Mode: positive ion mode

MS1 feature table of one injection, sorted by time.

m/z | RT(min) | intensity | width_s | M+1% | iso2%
241.880 | 16.08 | 1.8e1 | 5 | - | -
513.493 | 16.08 | 1.6e1 | 4 | - | -
441.285 | 16.08 | 4.2e1 | 6 | - | -
525.493 | 16.08 | 2.5e1 | 3 | - | -
694.651 | 16.08 | 1.4e1 | 5 | - | -
101.511 | 16.08 | 9.6e0 | 3 | - | -
553.522 | 16.09 | 4.4e1 | 5 | - | -
141.002 | 16.09 | 2.8e1 | 8 | - | -
611.592 | 16.09 | 2.4e1 | 6 | - | -
689.650 | 16.09 | 1.4e1 | 7 | - | -
937.496 | 16.09 | 1.4e1 | 6 | - | -
540.524 | 16.10 | 4.6e1 | 8 | - | -
596.566 | 16.10 | 4.3e1 | 4 | - | -
494.435 | 16.10 | 2.8e1 | 4 | - | -
549.479 | 16.10 | 1.9e1 | 4 | - | -
740.659 | 16.10 | 1.0e1 | 4 | - | -
813.148 | 16.10 | 8.1e0 | 4 | - | -
539.497 | 16.11 | 3.0e1 | 7 | - | -
663.625 | 16.11 | 1.8e1 | 5 | - | -
527.498 | 16.11 | 1.5e1 | 3 | - | -
672.610 | 16.12 | 2.5e1 | 4 | - | -
589.524 | 16.12 | 2.3e1 | 4 | - | -
702.648 | 16.12 | 2.2e1 | 3 | - | -
616.549 | 16.13 | 4.5e1 | 6 | 59 | -
662.610 | 16.13 | 3.9e1 | 18 | - | -
146.983 | 16.13 | 3.5e1 | 19 | - | -
563.488 | 16.13 | 2.6e1 | 4 | - | -
601.495 | 16.13 | 2.1e1 | 5 | - | -
514.502 | 16.13 | 2.0e1 | 4 | - | -
129.989 | 16.13 | 1.2e1 | 4 | - | -
538.496 | 16.13 | 4.8e1 | 3 | - | -
644.584 | 16.13 | 3.9e1 | 6 | - | -
630.546 | 16.13 | 3.6e1 | 6 | - | -
583.574 | 16.13 | 2.6e1 | 7 | - | -
229.141 | 16.13 | 2.3e1 | 7 | - | -
716.145 | 16.13 | 1.5e1 | 3 | - | -
100.100 | 16.13 | 1.1e1 | 11 | - | -
128.960 | 16.13 | 8.5e0 | 3 | - | -
510.467 | 16.14 | 3.9e1 | 5 | - | -
610.595 | 16.14 | 3.8e1 | 4 | - | -
